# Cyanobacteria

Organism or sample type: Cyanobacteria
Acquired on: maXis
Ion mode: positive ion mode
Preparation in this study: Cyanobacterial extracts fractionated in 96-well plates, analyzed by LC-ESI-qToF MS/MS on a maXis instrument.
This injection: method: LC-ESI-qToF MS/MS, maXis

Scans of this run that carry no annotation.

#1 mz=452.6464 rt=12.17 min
450.2029 999
419.7469 647
421.2139 636
420.2547 602
381.1688 591
449.3688 557
413.2479 534
240.2672 511
260.0875 500
371.1546 500
450.4112 488
393.1920 465
438.6774 443
331.1770 420
414.2516 420
141.1266 409
157.0815 409
193.0438 397

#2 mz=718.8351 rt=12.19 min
226.9516 999
430.9120 679
447.8968 640
441.3043 437
243.9399 418
177.1653 379
158.9662 353
715.4453 346
272.1890 340
677.4683 333
243.1729 307
566.3297 307
267.1571 294
301.1491 294
512.0760 294
634.4617 287
672.5924 281
446.8811 274

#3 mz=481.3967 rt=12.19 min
441.3030 999
243.9493 617
413.2697 392
478.5307 366
311.1863 309
460.3699 288
442.2968 267
177.1123 262
451.1987 256
229.0702 251
108.0831 246
264.8238 225
478.1665 225
293.0996 220
400.1763 214
261.1260 209
132.9682 204
270.3178 199

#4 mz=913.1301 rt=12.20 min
494.5653 999
495.5687 357
226.9509 157
216.9186 137
909.6530 134
496.5687 125
566.8782 110
567.3766 105
910.6516 105
352.8980 101
911.6074 100
848.5160 98
362.9354 88
508.9245 83
404.9368 81
820.9432 81
481.2694 78
510.2630 78

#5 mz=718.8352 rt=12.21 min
430.9106 999
158.9648 699
715.5125 636
514.8945 552
243.9370 531
715.4363 482
453.2132 475
362.9263 447
447.9133 419
379.1958 398
426.2701 398
216.9132 349
226.9520 349
313.0426 342
622.3120 342
300.2764 328
285.0753 321
676.4222 321

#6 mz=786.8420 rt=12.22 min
718.6336 999
719.6348 548
226.9503 248
720.6283 192
122.0941 132
362.9236 105
783.5807 96
158.9665 92
498.8864 83
175.9557 76
137.1001 75
575.4916 75
243.9458 73
397.1850 73
161.0977 66
302.9926 66
455.3251 66
447.2560 65

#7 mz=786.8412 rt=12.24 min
718.6315 999
719.6301 559
122.0943 204
226.9488 191
720.6313 181
740.6100 134
651.8688 126
719.7090 108
634.8757 105
783.6511 101
783.5562 100
158.9597 88
243.9396 79
583.8793 78
783.7057 73
654.0854 71
476.3784 69
182.0553 66

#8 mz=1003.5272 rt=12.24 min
494.5631 999
226.9478 277
1001.4736 224
495.5687 219
865.4984 166
702.8541 118
355.0655 115
1000.2866 105
866.4940 100
718.6310 92
242.2917 89
719.6432 87
770.8456 80
372.1099 79
566.8984 77
106.9480 76
865.5991 75
490.8220 73

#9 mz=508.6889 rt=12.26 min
284.2932 999
441.2940 791
256.2622 564
442.3011 541
257.2660 411
506.5461 398
438.2345 393
505.5476 384
265.9603 347
505.4224 287
425.2495 268
173.0779 264
210.1229 245
185.9226 240
466.3684 240
312.3266 236
460.2187 236
318.9192 231

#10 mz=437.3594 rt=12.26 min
264.9326 999
300.9785 961
315.1461 888
435.2641 888
371.1596 869
434.2856 869
298.9866 850
318.2728 832
200.2055 814
233.9889 795
399.2156 795
350.2362 777
253.0692 740
419.3749 740
235.1103 721
374.2638 684
341.3710 666
417.9732 666

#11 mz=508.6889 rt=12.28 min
256.2615 999
441.2956 772
505.5444 751
471.7990 551
371.1537 524
437.2244 524
284.2935 503
506.5524 496
200.0988 427
408.3803 393
421.2181 372
415.8165 365
366.2110 358
324.3293 351
285.8204 345
181.9586 338
226.9542 338
239.1460 338

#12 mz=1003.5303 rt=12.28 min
494.5627 999
495.5676 626
362.9262 363
226.9499 356
225.0577 236
355.0694 221
866.5040 201
430.9050 184
371.0993 182
363.9300 177
865.4963 177
372.0960 172
360.0255 169
373.0941 164
430.0851 160
753.5650 160
200.9582 155
341.0184 155

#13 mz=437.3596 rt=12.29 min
394.1871 999
246.1194 959
371.1595 859
434.2883 839
434.4371 839
422.4303 819
102.0864 799
329.1741 799
90.9731 779
212.0254 779
320.8628 779
374.2779 779
384.2987 779
150.0228 759
435.2142 739
435.2578 719
295.1392 699

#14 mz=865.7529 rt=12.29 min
609.2695 999
583.2539 902
226.9489 635
158.9638 630
280.0904 562
498.8985 500
863.4827 494
270.9781 414
802.9844 369
482.3423 301
590.5701 295
284.9532 284
301.9048 284
566.9034 278
302.9983 272
355.2819 272
270.2253 261
442.3024 261

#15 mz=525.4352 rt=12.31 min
522.5936 999
523.6002 857
523.2515 236
184.8861 229
268.3054 229
492.5558 214
523.4221 189
388.9034 178
227.9505 174
461.0303 174
506.5402 174
523.2993 167
254.2849 163
504.1177 163
487.2402 160
271.3090 153
401.1307 149
511.7321 149

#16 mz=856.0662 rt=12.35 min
718.6334 999
226.9502 630
719.6304 419
430.9111 388
787.8429 300
566.8847 284
494.5665 254
441.2912 250
227.9601 242
498.8996 238
410.3177 230
158.9662 223
660.4839 219
651.8648 207
200.9531 196
304.9730 196
317.8944 196
568.9175 196

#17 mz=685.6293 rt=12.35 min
683.4343 999
341.0117 160
356.0743 151
429.0872 129
226.9525 124
615.3643 124
158.9603 99
225.0385 98
359.0228 95
355.0716 91
554.3888 90
662.4641 87
653.1557 86
357.0963 82
401.9776 75
619.3736 73
344.8699 70
275.0785 69

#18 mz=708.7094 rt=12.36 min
495.2629 999
663.4559 748
551.3277 684
439.2050 441
552.3312 351
664.4553 321
496.2695 240
607.3928 218
706.1400 194
226.9498 156
707.1287 149
497.2732 131
165.0152 105
705.1255 105
665.4523 102
608.3940 98
639.4030 98
294.9408 95

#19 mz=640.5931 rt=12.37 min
226.9518 999
569.3181 974
197.9798 755
593.5923 658
383.2937 646
108.0788 621
139.1155 621
637.3795 621
314.3458 609
379.9353 609
554.9090 609
235.0043 585
637.3159 585
120.9847 573
473.9460 573
283.2598 548
297.2149 536
401.9449 536

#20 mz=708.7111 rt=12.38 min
495.2657 999
663.4526 711
551.3287 430
664.4568 334
496.2675 292
439.2022 260
607.3857 248
552.3295 168
665.4648 158
608.3978 111
440.2088 75
705.1323 74
706.1322 73
497.2771 68
384.1383 67
226.9508 67
705.4831 47
665.5408 41

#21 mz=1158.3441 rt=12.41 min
494.5658 999
495.5665 386
226.9526 73
498.9120 63
497.5768 48
430.9097 46
362.9304 44
496.5716 39
1096.3173 37
363.9425 32
494.6942 32
855.8319 32
447.9459 31
741.8912 30
1128.0955 30
216.9156 29
515.9645 29
1076.7721 29

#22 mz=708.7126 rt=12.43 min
495.2655 999
663.4528 619
551.3278 437
664.4581 357
496.2670 289
439.2013 205
552.3305 159
607.3871 130
665.4592 82
497.2702 80
440.2060 69
383.1384 56
608.3920 54
553.3338 42
706.1264 41
707.1313 36
609.3916 24
705.1324 21

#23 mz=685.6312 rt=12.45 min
683.6015 999
429.1922 468

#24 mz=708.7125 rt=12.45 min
495.3880 999
663.6172 722
551.4639 691
496.3922 424
664.6209 384
439.3109 271
607.5398 231
552.4644 199
440.3130 98
608.5449 96
665.6195 94
383.2375 84
553.4664 76
497.3947 74
706.3055 42
227.0054 32
706.6832 29
705.3011 25

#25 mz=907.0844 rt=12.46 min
227.0056 999
245.1588 499
431.0197 420
635.0323 415
363.0121 366
703.0314 258
904.8007 251
159.0027 224
494.6783 219
840.6970 217
499.0216 196
839.7013 196
266.0253 168
243.1472 149
567.0247 147
246.1626 136
771.0361 136
903.7809 132

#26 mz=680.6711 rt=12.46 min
663.6166 999
495.3872 838
664.6212 393
551.4640 384
439.3111 338
496.3904 265
552.4650 237
665.6201 149
607.5372 146
227.0067 123
429.1946 116
677.6077 100
497.3939 93
341.0963 84
440.3184 82
147.1000 78
419.0984 72
267.0641 71

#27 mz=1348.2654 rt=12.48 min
685.6008 999
686.6050 647
687.6074 111
227.0041 101
431.0200 67
363.0096 58
448.0089 49
219.1402 46
686.5355 43
1346.0900 36
1021.4999 36
583.3681 35
1213.0748 35
159.0103 33
641.8913 33
877.5012 33
635.0744 32
686.7531 32

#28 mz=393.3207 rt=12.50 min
226.9527 999
158.9625 562
203.1505 378
391.1942 372
380.9598 313
243.9333 301
391.2423 278
324.1973 254
390.1804 254
329.2035 219
257.1729 213
344.9511 213
144.0780 207

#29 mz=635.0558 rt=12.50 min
158.9622 999
362.9281 806
226.9505 779
430.9142 472
498.9048 170
633.4615 160
294.9399 153
252.8769 140
553.2976 133
569.3088 98
364.0786 97
129.8907 95
364.9447 88
490.8536 88
129.9860 84
431.9731 84
243.9302 82
631.2921 81

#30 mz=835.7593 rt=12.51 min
226.9508 999
173.0786 770
702.8583 226
430.9179 225
158.9629 213
566.8875 199
362.9249 183
174.0792 133
294.9454 126
498.8953 126
704.8865 106
634.8710 105
583.2513 100
568.9065 84
364.9181 80
634.8939 80
292.9799 79
174.1087 77

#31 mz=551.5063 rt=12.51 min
481.2621 999
508.5420 827
226.9516 549
129.9973 451
506.5563 442
276.9395 434
277.9073 434
549.5830 418
155.0658 401
465.2357 393
465.5323 377
533.2907 360
347.0311 352
425.2303 344
465.2579 344
265.9839 336
420.8799 319
483.2787 319

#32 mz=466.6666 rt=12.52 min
466.6649 999
227.0128 220
266.0420 192
464.4361 147
464.9043 101
462.7357 95
464.4006 95
431.3971 94
142.1712 84
235.9809 81
104.9952 78
463.9180 75
172.1626 67
149.0604 66
330.3448 66
363.0447 66
465.0545 66
315.1091 65
